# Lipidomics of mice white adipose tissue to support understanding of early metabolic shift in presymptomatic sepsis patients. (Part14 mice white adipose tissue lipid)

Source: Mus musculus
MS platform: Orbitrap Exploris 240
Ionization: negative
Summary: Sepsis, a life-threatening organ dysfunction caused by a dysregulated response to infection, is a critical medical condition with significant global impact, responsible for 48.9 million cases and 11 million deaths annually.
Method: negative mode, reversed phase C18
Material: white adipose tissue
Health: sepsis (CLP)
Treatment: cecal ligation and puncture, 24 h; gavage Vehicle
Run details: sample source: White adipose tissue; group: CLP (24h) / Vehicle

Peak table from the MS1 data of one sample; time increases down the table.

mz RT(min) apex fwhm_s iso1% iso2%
203.087 12.08 1.6e5 20 - -
848.511 12.08 1.4e5 13 47 -
818.531 12.09 8.4e5 13 50 16
492.109 12.09 2.6e5 34 28 -
421.226 12.09 1.8e5 11 23 -
880.501 12.10 5.5e5 12 - -
502.138 12.10 3.8e5 38 - -
856.606 12.10 2.0e5 12 58 21
808.502 12.10 1.6e5 13 43 -
966.195 12.16 3.2e5 13 87 55
726.544 12.17 5.0e5 18 46 -
965.195 12.17 3.2e5 12 - -
871.615 12.17 2.8e5 13 - -
1079.188 12.19 4.5e5 11 97 100
829.643 12.19 3.9e5 13 59 16
1028.192 12.19 3.0e5 7 90 83
893.155 12.19 2.3e5 10 89 79
933.585 12.19 1.7e5 11 52 -
1001.171 12.19 1.6e5 11 93 -
1127.169 12.19 1.4e5 13 101 98
700.309 12.20 4.7e5 11 37 91
1100.090 12.20 2.4e5 12 110 -
710.338 12.20 2.3e5 11 - -
1003.170 12.20 1.9e5 11 83 56
816.612 12.20 1.8e5 14 - -
704.304 12.20 1.7e5 11 37 -
1110.118 12.21 1.6e5 9 92 75
776.559 12.22 6.8e5 12 51 16
712.336 12.22 1.5e5 10 42 -
1102.088 12.23 3.1e5 11 68 46
780.554 12.23 2.9e5 11 53 16
756.554 12.23 1.8e5 13 43 -
1138.064 12.24 1.4e5 12 80 64
806.591 12.31 7.7e5 15 52 14
1025.161 12.31 3.8e5 39 - -
1028.159 12.31 2.0e5 10 51 -
219.892 12.34 1.5e5 87 - -
207.837 12.36 6.0e5 87 - -
205.840 12.37 5.8e5 89 - -
209.834 12.38 2.0e5 86 - -
303.939 12.41 1.8e5 87 - -
730.320 12.55 3.0e5 13 37 -
726.325 12.56 9.7e5 12 42 94
736.354 12.57 4.3e5 14 48 74
655.496 12.59 3.1e5 11 42 -
1034.097 12.59 2.2e5 12 77 -
723.483 12.59 1.7e5 11 50 -
923.646 12.61 2.4e5 14 - -
727.459 12.61 1.9e5 12 - -
1069.207 12.61 1.3e5 10 - -
1036.096 12.62 3.5e5 14 68 65
1060.152 12.62 1.5e5 12 67 -
1106.139 12.63 1.7e5 9 62 51
1007.235 12.63 1.4e5 10 - -
753.563 12.64 1.6e5 13 - -
794.531 12.64 1.5e5 12 49 -
1064.185 12.65 5.9e5 10 87 71
1068.199 12.65 1.8e5 11 - -
1070.207 12.65 1.5e5 11 - -
816.620 12.65 1.4e5 11 54 -
1025.161 12.66 5.5e5 10 97 87
1029.156 12.66 1.7e5 10 48 -
1104.141 12.66 1.4e5 10 104 -
1141.148 12.67 1.3e5 13 - -
985.617 12.67 1.3e5 12 - -
752.559 12.68 3.4e5 13 - -
900.594 12.69 7.3e5 14 51 16
962.564 12.69 3.8e5 14 55 18
822.578 12.69 2.3e5 16 57 -
968.580 12.70 2.2e5 14 47 23
1030.552 12.70 2.1e5 16 69 26
207.976 12.70 1.6e5 21 - -
346.018 12.70 1.4e5 26 - -
835.616 12.73 2.2e5 15 - -
757.558 12.73 2.1e5 13 - -
221.025 12.74 4.6e5 41 - -
313.968 12.74 1.6e5 118 - -
829.643 12.75 7.5e5 14 48 -
756.554 12.77 4.5e5 13 - -
1072.096 12.77 1.3e5 10 65 -
299.002 12.78 2.9e5 91 - -
341.049 12.79 2.5e5 117 17 -
1095.055 12.82 1.3e5 10 - -
1100.089 12.85 5.8e5 10 91 -
1104.085 12.85 3.7e5 9 52 25
1111.118 12.85 2.4e5 12 - -
1090.060 12.85 2.1e5 9 94 -
1092.058 12.86 3.1e5 10 76 57
1016.197 12.87 2.6e5 13 40 -
1084.177 12.87 2.2e5 12 44 -
1102.087 12.88 6.7e5 10 72 -
862.557 13.00 1.3e5 11 57 -
263.889 13.03 2.4e5 121 - -
768.555 13.03 1.3e5 9 39 -
678.529 13.04 2.4e5 7 44 -
699.429 13.04 1.7e5 9 - -
627.532 13.05 3.7e5 8 41 -
689.401 13.05 2.5e5 6 36 62
600.513 13.06 5.5e5 7 38 33
1090.059 13.06 1.6e5 4 - -
1102.088 13.07 7.3e5 5 68 41
1110.117 13.07 5.3e5 5 94 85
1092.058 13.07 2.7e5 4 - -
1162.050 13.07 1.8e5 3 89 46
882.621 13.07 1.8e5 7 47 -
1094.056 13.07 1.5e5 5 73 -
1029.193 13.09 1.0e6 4 98 56
1100.088 13.09 5.6e5 5 106 -
616.224 13.09 1.4e5 22 42 66
1003.170 13.10 1.0e6 5 79 47
1001.171 13.10 9.2e5 4 90 -
1139.153 13.10 6.3e5 5 109 103
855.659 13.10 5.0e5 8 56 19
1063.136 13.10 3.7e5 4 66 51
1062.139 13.10 3.1e5 3 - -
1061.140 13.10 2.4e5 4 - -
1088.155 13.10 2.3e5 3 - -
1090.155 13.10 2.0e5 4 - -
1160.054 13.10 1.5e5 3 92 -
1230.203 13.11 1.7e5 5 - -
805.105 13.12 3.7e5 5 51 23
1016.197 13.12 2.9e5 5 45 -
718.539 13.12 2.6e5 6 - -
936.113 13.12 2.3e5 4 - -
698.502 13.12 1.7e5 5 - -
938.109 13.12 1.5e5 4 50 -
1229.204 13.12 1.3e5 6 - -
756.336 13.13 7.9e5 5 41 16
753.473 13.13 7.3e5 6 45 -
829.643 13.13 5.6e5 7 63 -
728.559 13.13 4.0e5 5 54 -
775.347 13.13 2.5e5 5 50 62
671.484 13.13 1.6e5 5 - -
897.153 13.13 1.5e5 5 56 -
749.499 13.14 8.0e5 5 49 17
748.503 13.14 2.1e5 5 - -
594.547 13.14 1.9e5 3 40 -
239.903 13.14 1.8e5 5 - -
377.273 13.14 1.7e5 6 - -
1100.191 13.14 1.3e5 3 - -
304.914 13.15 8.9e5 74 - -
325.184 13.15 8.0e5 10 25 -
242.943 13.15 7.6e5 31 - -
491.359 13.15 6.0e5 4 41 -
1119.207 13.15 5.8e5 5 51 22
421.226 13.15 5.5e5 11 23 -
339.200 13.15 5.4e5 7 22 -
492.109 13.15 4.5e5 5 35 95
1235.146 13.15 3.7e5 5 115 -
726.544 13.15 3.1e5 5 46 -
1310.870 13.15 2.4e5 3 48 -
1088.216 13.15 2.1e5 3 - -
572.432 13.15 1.7e5 2 - -
1221.186 13.15 1.6e5 4 - -
1284.002 13.15 1.5e5 3 - -
277.184 13.15 1.4e5 4 - -
772.398 13.16 1.1e6 4 51 36
627.476 13.16 8.4e5 3 61 39
235.926 13.16 7.8e5 7 - -
782.426 13.16 4.2e5 3 53 -
288.936 13.16 3.5e5 13 - -
440.889 13.16 3.4e5 16 - -
691.424 13.16 2.9e5 3 - -
683.173 13.16 2.6e5 3 - -
1146.094 13.16 2.4e5 5 77 51
205.988 13.16 2.1e5 6 - -
1299.973 13.16 2.0e5 3 - -
312.172 13.16 1.6e5 7 - -
420.840 13.16 1.5e5 5 - -
291.200 13.16 1.5e5 3 - -
496.103 13.16 1.4e5 5 - -
1178.182 13.17 7.3e5 3 - -
310.931 13.17 4.1e5 7 - -
372.901 13.17 2.4e5 6 - -
1222.186 13.17 2.1e5 7 - -
343.994 13.17 1.6e5 3 - -
776.560 13.18 5.4e5 5 56 -
1237.144 13.18 4.3e5 5 84 -
1216.103 13.20 6.1e5 3 - -
1239.139 13.20 4.9e5 3 79 -
752.560 13.21 8.0e5 5 38 -
1125.268 13.21 6.5e5 3 84 101
1100.428 13.21 6.5e5 3 - -
805.644 13.21 5.8e5 4 - -
878.214 13.21 4.1e5 5 63 -
1143.158 13.21 4.0e5 5 88 -
804.197 13.21 3.9e5 7 59 -
203.074 13.22 8.5e5 5 - -
1080.188 13.22 8.0e5 5 - -
1250.172 13.22 5.7e5 3 - -
937.111 13.22 4.7e5 5 - -
1139.155 13.22 4.7e5 3 114 -
390.095 13.22 4.6e5 4 - -
800.625 13.22 3.7e5 4 - -
201.071 13.22 3.5e5 6 - -
983.117 13.22 2.6e5 5 - -
982.117 13.22 2.4e5 5 - -
1031.157 13.23 5.6e5 4 51 -
935.112 13.23 4.0e5 8 - -
378.918 13.23 3.5e5 18 - -
